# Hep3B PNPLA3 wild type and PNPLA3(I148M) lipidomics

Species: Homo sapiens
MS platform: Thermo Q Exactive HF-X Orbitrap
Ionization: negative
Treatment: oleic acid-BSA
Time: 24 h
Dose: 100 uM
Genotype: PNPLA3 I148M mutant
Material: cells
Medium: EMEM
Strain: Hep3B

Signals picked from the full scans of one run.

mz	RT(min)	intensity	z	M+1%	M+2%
1078.726	13.54	7.3e4	-	-	-
907.627	13.54	7.0e4	-	-	-
1192.716	13.56	8.0e4	1	67	-
877.583	13.57	6.9e4	-	-	-
894.624	13.57	3.8e4	-	-	-
212.979	13.59	2.8e5	-	-	-
674.514	13.59	2.1e5	1	45	-
915.598	13.60	2.5e5	1	50	-
862.559	13.60	1.5e5	1	53	-
824.543	13.62	2.4e5	1	50	-
841.648	13.62	1.3e5	1	68	-
892.531	13.62	7.3e4	1	52	-
636.519	13.63	1.0e5	1	30	-
948.551	13.63	7.0e4	-	-	-
598.542	13.63	4.5e4	-	-	-
568.531	13.65	3.4e5	1	51	-
860.547	13.65	1.4e5	1	50	-
1542.148	13.65	9.3e4	1	90	-
913.599	13.65	8.0e4	-	-	-
941.613	13.65	7.8e4	1	62	-
774.801	13.65	5.3e4	-	-	-
687.522	13.65	5.1e4	-	-	-
1554.145	13.65	5.0e4	-	-	-
757.599	13.65	4.7e4	-	-	-
1516.134	13.65	4.5e4	-	-	-
835.581	13.65	3.9e4	-	-	-
928.529	13.65	3.8e4	-	-	-
809.568	13.65	3.7e4	-	-	-
904.531	13.66	3.1e5	1	53	20
898.515	13.66	2.3e5	1	43	18
866.516	13.66	1.3e5	1	60	-
860.498	13.66	1.1e5	1	41	-
1464.894	13.66	9.9e4	1	90	39
1538.117	13.66	9.8e4	1	90	-
966.502	13.66	9.4e4	1	58	-
925.599	13.66	9.0e4	-	-	-
882.543	13.66	8.8e4	1	65	-
214.495	13.66	8.4e4	-	-	-
852.516	13.66	7.5e4	1	63	-
928.485	13.66	4.9e4	-	-	-
815.517	13.66	4.7e4	-	-	-
934.501	13.66	4.0e4	-	-	-
837.590	13.66	3.6e4	-	-	-
887.583	13.68	2.1e5	-	-	-
1500.102	13.68	8.1e4	1	108	85
743.597	13.68	7.7e4	-	-	-
1528.129	13.68	7.0e4	-	-	-
955.570	13.68	6.7e4	-	-	-
1244.749	13.68	5.9e4	1	77	-
1040.504	13.68	5.5e4	-	-	-
474.286	13.68	5.2e4	-	-	-
949.555	13.68	4.5e4	-	-	-
1504.132	13.68	4.0e4	-	-	-
302.831	13.68	3.9e4	-	-	-
912.596	13.69	1.5e5	-	-	-
768.946	13.69	7.3e4	-	-	-
1034.486	13.69	4.6e4	-	-	-
202.928	13.69	4.4e4	-	-	-
762.385	13.69	4.2e4	-	-	-
482.336	13.69	4.0e4	-	-	-
826.514	13.69	3.9e4	-	-	-
232.931	13.71	1.2e5	-	-	-
972.519	13.71	9.2e4	1	56	-
1004.691	13.71	6.4e4	1	65	-
227.092	13.71	5.8e4	-	-	-
229.937	13.71	5.4e4	-	-	-
827.566	13.71	4.8e4	-	-	-
885.632	13.71	3.9e4	-	-	-
281.249	13.71	3.8e4	-	-	-
1017.838	13.71	3.6e4	-	-	-
655.497	13.72	3.9e4	-	-	-
954.568	13.74	1.2e5	-	-	-
761.516	13.74	5.4e4	-	-	-
859.621	13.74	5.4e4	-	-	-
784.586	13.74	4.9e4	-	-	-
950.609	13.74	4.9e4	-	-	-
510.498	13.74	4.3e4	-	-	-
794.531	13.74	3.9e4	-	-	-
884.631	13.75	1.5e5	-	-	-
1022.554	13.75	4.9e4	1	69	-
637.505	13.77	5.4e4	-	-	-
1016.536	13.77	3.9e4	-	-	-
311.223	13.77	3.8e4	-	-	-
1367.840	13.78	1.2e5	1	66	30
749.499	13.78	6.8e4	-	-	-
828.576	13.80	2.0e5	-	-	-
888.578	13.80	1.2e5	1	57	22
681.512	13.80	9.6e4	1	51	-
1261.816	13.80	8.8e4	1	97	-
440.419	13.80	7.5e4	-	-	-
870.549	13.80	3.6e4	-	-	-
956.567	13.81	4.2e4	-	-	-
839.599	13.83	1.6e5	-	-	-
886.520	13.83	1.1e5	1	39	-
1180.759	13.83	5.5e4	1	54	-
954.509	13.83	4.7e4	1	53	-
880.504	13.83	4.3e4	-	-	-
992.583	13.83	4.1e4	-	-	-
818.535	13.84	2.2e5	1	50	-
888.626	13.84	1.7e5	1	47	27
666.510	13.84	7.1e4	-	-	-
288.937	13.84	5.3e4	-	-	-
1399.867	13.86	5.9e4	1	76	44
962.679	13.86	4.3e4	-	-	-
838.597	13.87	2.8e5	-	-	-
1176.764	13.87	1.8e5	-	-	-
848.543	13.87	1.6e5	1	40	27
1014.711	13.87	1.5e5	1	60	21
594.547	13.87	1.3e5	1	50	-
662.535	13.87	1.0e5	1	42	-
203.060	13.87	8.7e4	-	-	-
629.444	13.87	4.7e4	-	-	-
891.681	13.87	4.1e4	-	-	-
910.515	13.87	3.7e4	-	-	-
212.964	13.87	3.6e4	-	-	-
223.028	13.87	3.6e4	-	-	-
1438.879	13.89	1.0e5	1	96	41
1218.733	13.89	7.2e4	1	63	-
1178.770	13.89	4.7e4	-	-	-
916.532	13.89	3.8e4	-	-	-
840.574	13.90	1.8e5	1	65	21
868.607	13.90	1.4e5	1	52	-
704.546	13.90	8.3e4	1	56	-
595.326	13.90	4.1e4	-	-	-
777.565	13.92	2.2e5	-	-	-
600.513	13.92	2.1e5	1	45	32
564.536	13.92	2.1e5	1	35	-
627.532	13.92	2.0e5	1	47	14
866.590	13.92	1.6e5	1	53	-
783.571	13.92	9.7e4	-	-	-
636.558	13.92	8.9e4	1	38	-
724.520	13.92	5.5e4	-	-	-
725.522	13.92	4.5e4	-	-	-
1247.309	13.92	4.1e4	1	110	90
1075.885	13.92	3.7e4	-	-	-
446.906	13.93	4.9e4	-	-	-
728.560	13.93	4.4e4	1	50	-
242.995	13.95	4.7e4	-	-	-
766.585	13.95	3.6e4	-	-	-
870.621	13.96	6.4e4	-	-	-
250.965	13.96	5.3e4	-	-	-
723.497	13.96	4.3e4	-	-	-
520.910	13.96	3.6e4	-	-	-
864.613	13.98	1.2e5	-	-	-
316.948	13.98	8.6e4	-	-	-
707.529	13.98	6.2e4	1	33	-
775.514	13.98	5.7e4	-	-	-
715.529	13.98	5.1e4	-	-	-
378.919	13.99	6.6e4	-	-	-
1050.677	13.99	5.5e4	1	71	-
741.544	13.99	4.8e4	-	-	-
228.906	14.01	1.4e5	-	-	-
294.952	14.01	4.9e4	-	-	-
647.466	14.01	4.9e4	-	-	-
514.893	14.01	4.3e4	-	-	-
764.581	14.02	2.8e5	1	45	-
249.964	14.02	2.2e5	-	-	-
384.935	14.02	1.7e5	-	-	-
310.931	14.02	1.1e5	-	-	-
232.986	14.02	9.3e4	-	-	-
1235.800	14.02	9.0e4	1	60	29
1341.826	14.02	5.3e4	1	72	-
858.580	14.02	4.5e4	-	-	-
238.932	14.02	4.4e4	-	-	-
221.879	14.02	3.7e4	-	-	-
271.016	14.04	1.7e5	-	-	-
865.618	14.04	7.4e4	-	-	-
692.545	14.04	5.9e4	-	-	-
624.558	14.04	3.9e4	-	-	-
212.910	14.06	1.0e5	-	-	-
300.097	14.06	9.4e4	1	20	-
264.934	14.06	7.1e4	-	-	-
862.607	14.06	5.9e4	1	62	-
216.879	14.06	5.4e4	-	-	-
718.539	14.06	5.3e4	1	54	-
359.071	14.06	4.1e4	-	-	-
219.878	14.07	6.3e4	-	-	-
204.940	14.07	6.0e4	-	-	-
1159.720	14.07	5.0e4	1	83	-
452.923	14.07	3.8e4	-	-	-
430.069	14.07	3.6e4	-	-	-
230.931	14.07	3.5e4	-	-	-
988.694	14.09	9.2e4	1	66	-
234.929	14.09	4.7e4	-	-	-
329.033	14.10	1.9e5	-	-	-
220.877	14.10	6.4e4	-	-	-
930.546	14.12	1.8e5	1	52	-
753.577	14.12	1.7e5	1	51	-
685.590	14.12	1.6e5	1	41	17
998.533	14.12	9.9e4	1	43	-
924.529	14.12	9.6e4	1	52	-
1126.747	14.12	7.8e4	1	70	-
992.516	14.12	5.7e4	1	51	-
839.609	14.12	4.8e4	-	-	-
1060.504	14.12	4.7e4	-	-	-
1066.520	14.12	4.3e4	-	-	-
1045.861	14.12	4.1e4	-	-	-
762.602	14.13	2.2e5	1	61	-
662.574	14.13	1.8e5	1	48	15
730.566	14.13	1.8e5	1	41	-
